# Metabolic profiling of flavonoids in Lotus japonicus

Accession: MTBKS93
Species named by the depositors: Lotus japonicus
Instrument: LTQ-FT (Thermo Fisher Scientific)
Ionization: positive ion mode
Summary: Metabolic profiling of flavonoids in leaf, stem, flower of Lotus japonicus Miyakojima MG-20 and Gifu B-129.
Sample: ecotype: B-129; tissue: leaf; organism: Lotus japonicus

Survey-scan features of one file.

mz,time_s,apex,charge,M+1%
380.0708,1728,7.5e3,2,49
775.1158,1729,2.3e4,1,34
420.1798,1729,2.2e4,1,22
765.1612,1729,1.1e4,-,-
999.2063,1729,1.0e4,-,-
498.1605,1729,9.7e3,-,-
304.6411,1729,8.9e3,2,49
783.1100,1729,8.4e3,-,-
379.0384,1729,8.3e3,-,-
287.0542,1731,7.7e3,-,-
518.1181,1732,2.7e4,-,-
526.1039,1732,1.0e4,2,74
867.1892,1732,9.7e3,-,-
779.1637,1732,8.1e3,-,-
603.2396,1732,7.9e3,-,-
259.7343,1732,7.6e3,-,-
235.1803,1733,2.3e4,-,-
389.5964,1733,1.7e4,2,64
309.9976,1734,2.2e4,-,-
308.0006,1734,2.2e4,-,-
379.6132,1734,2.2e4,-,-
1059.1952,1734,2.1e4,1,48
422.6130,1734,1.9e4,2,83
1019.2652,1734,1.3e4,-,-
281.7483,1734,1.1e4,3,31
434.1093,1734,9.5e3,-,-
281.7463,1734,8.2e3,3,40
756.7171,1734,8.1e3,-,-
311.9947,1734,8.0e3,-,-
815.2234,1735,1.7e4,-,-
820.1999,1735,1.5e4,2,72
259.7359,1735,1.0e4,-,-
1275.2911,1735,9.4e3,1,69
456.2078,1735,9.2e3,-,-
1063.1911,1735,9.1e3,-,-
423.1230,1735,8.8e3,2,42
435.1203,1735,8.0e3,-,-
795.1746,1736,2.6e4,1,43
1035.2285,1736,1.1e4,1,46
287.0549,1736,1.0e4,-,-
1198.3058,1736,7.6e3,2,105
235.1804,1737,2.7e4,1,18
1008.6075,1737,1.5e4,-,-
1021.2394,1737,1.1e4,1,64
518.6198,1737,9.8e3,-,-
1188.5201,1737,9.0e3,2,138
259.7364,1738,9.4e3,-,-
478.1920,1739,9.3e3,-,-
578.1845,1740,1.3e4,1,32
1134.3053,1740,9.8e3,-,-
591.1835,1742,1.8e4,2,52
249.2059,1742,1.8e4,-,-
784.2803,1742,1.2e4,2,66
404.2226,1742,9.1e3,-,-
1189.5236,1742,8.3e3,-,-
969.2887,1742,1.8e4,2,94
1167.2503,1743,9.2e3,-,-
920.4688,1743,8.6e3,-,-
216.5556,1744,2.1e4,2,23
378.6206,1744,1.7e4,2,46
757.1248,1744,1.3e4,1,32
928.3089,1744,9.4e3,-,-
757.1405,1744,9.1e3,-,-
1156.3038,1744,7.6e3,-,-
760.2075,1745,1.8e4,-,-
756.7180,1745,1.5e4,1,27
297.5781,1745,1.3e4,2,28
758.2738,1745,1.0e4,1,35
820.9787,1745,8.2e3,-,-
1135.3131,1745,7.8e3,-,-
812.9907,1746,2.2e4,1,38
379.0997,1746,1.4e4,-,-
297.5812,1747,1.8e4,2,59
216.5544,1747,1.7e4,2,28
380.0321,1747,1.3e4,-,-
252.7368,1747,1.1e4,3,70
768.2115,1747,9.5e3,-,-
919.2419,1747,8.2e3,1,37
287.0550,1748,2.3e4,-,-
761.2301,1748,2.2e4,-,-
216.5564,1748,2.2e4,2,28
1101.6519,1748,7.5e3,1,60
758.2557,1749,2.3e4,-,-
779.1643,1750,8.0e3,-,-
1155.3009,1751,2.7e4,2,70
235.1804,1751,2.5e4,-,-
1365.4924,1751,2.4e4,1,70
249.2059,1751,1.8e4,-,-
767.7090,1751,1.5e4,-,-
776.1710,1751,1.2e4,2,68
422.1893,1751,1.0e4,1,17
271.1880,1752,2.1e4,-,-
216.5575,1752,1.4e4,-,-
819.1317,1752,1.3e4,1,47
801.1824,1752,1.2e4,-,-
857.1433,1752,7.8e3,-,-
389.6008,1753,2.7e4,2,30
784.1790,1753,1.8e4,2,77
418.5997,1753,1.4e4,2,60
841.1710,1753,9.8e3,1,54
810.1297,1753,8.2e3,-,-
528.2777,1755,2.1e4,1,24
811.1376,1755,1.4e4,1,45
837.2053,1757,1.7e4,1,31
656.3120,1757,1.0e4,-,-
1334.3948,1757,9.6e3,1,60
661.2674,1757,8.6e3,-,-
556.2387,1758,2.7e4,1,28
561.1941,1758,1.6e4,1,22
521.2017,1758,1.5e4,1,35
373.2218,1759,1.1e4,-,-
594.1493,1759,1.0e4,-,-
376.1390,1759,8.7e3,-,-
311.9946,1759,7.6e3,-,-
556.2022,1760,2.3e4,1,26
394.1496,1760,1.9e4,1,22
454.1554,1762,1.7e4,-,-
665.2282,1762,1.6e4,1,38
443.1310,1762,1.4e4,2,35
904.2863,1762,8.6e3,1,44
454.1219,1763,1.8e4,2,39
540.6122,1763,8.9e3,-,-
462.6075,1763,8.1e3,-,-
235.1803,1764,2.4e4,-,-
611.1603,1764,2.1e4,1,34
454.1164,1764,7.8e3,2,40
371.6018,1765,2.2e4,2,23
449.1076,1765,1.7e4,1,34
371.5980,1765,1.0e4,2,70
781.3030,1768,8.7e3,2,83
845.2339,1768,8.5e3,1,60
373.2219,1769,1.9e4,1,23
249.2057,1769,1.6e4,-,-
413.2085,1770,2.7e4,-,-
391.2325,1770,2.0e4,1,26
408.2590,1770,1.6e4,1,22
808.4168,1770,1.3e4,2,82
499.1514,1770,1.1e4,-,-
206.6073,1770,1.0e4,-,-
429.1884,1770,9.3e3,-,-
405.2079,1770,8.4e3,-,-
865.4089,1770,8.0e3,-,-
491.1574,1770,8.0e3,-,-
800.4306,1771,2.6e4,2,82
410.2059,1771,1.9e4,2,54
229.1796,1771,1.8e4,1,13
613.3046,1771,1.4e4,2,61
206.6081,1771,8.0e3,-,-
418.1920,1771,8.0e3,-,-
401.7197,1771,7.8e3,2,40
235.1803,1772,2.4e4,-,-
798.4838,1772,1.8e4,1,44
475.1848,1772,9.6e3,-,-
834.3685,1772,8.5e3,-,-
561.8310,1772,8.1e3,2,70
304.6405,1773,9.2e3,2,33
1124.6363,1774,1.7e4,-,-
984.3733,1774,9.4e3,1,56
308.0005,1775,2.0e4,1,18
1126.6859,1775,1.4e4,-,-
1000.3456,1775,9.3e3,1,52
271.1878,1777,2.3e4,-,-
656.3121,1777,1.4e4,1,28
905.2904,1777,1.2e4,1,30
661.2672,1777,9.2e3,-,-
556.2022,1778,2.7e4,1,26
394.1496,1778,1.5e4,-,-
376.1389,1778,9.6e3,-,-
657.7201,1778,7.7e3,-,-
295.4189,1781,1.5e4,3,34
740.2047,1781,1.3e4,2,52
595.1657,1781,1.2e4,-,-
302.7511,1781,1.1e4,3,37
302.7486,1781,1.0e4,3,40
302.7460,1781,8.8e3,3,39
970.2127,1781,8.2e3,1,53
454.1163,1782,2.2e4,2,41
940.1791,1782,1.9e4,1,41
714.8810,1782,1.8e4,-,-
924.2172,1782,1.8e4,1,47
905.2338,1782,1.7e4,2,72
1083.4400,1782,1.6e4,-,-
295.4214,1782,1.6e4,3,39
295.4237,1782,1.5e4,3,40
948.1736,1782,1.4e4,1,38
586.2128,1782,1.1e4,-,-
939.1713,1782,1.0e4,-,-
454.1481,1782,9.0e3,1,18
930.2251,1782,8.4e3,-,-
845.2341,1783,2.8e4,1,48
572.1065,1783,2.6e4,-,-
928.5208,1783,2.5e4,-,-
572.3070,1783,1.6e4,-,-
608.1947,1783,1.3e4,-,-
572.5073,1783,1.2e4,-,-
470.5939,1783,9.0e3,2,46
1082.6058,1784,1.9e4,2,131
571.9058,1784,1.4e4,-,-
1083.9397,1784,8.0e3,-,-
942.5267,1784,7.5e3,-,-
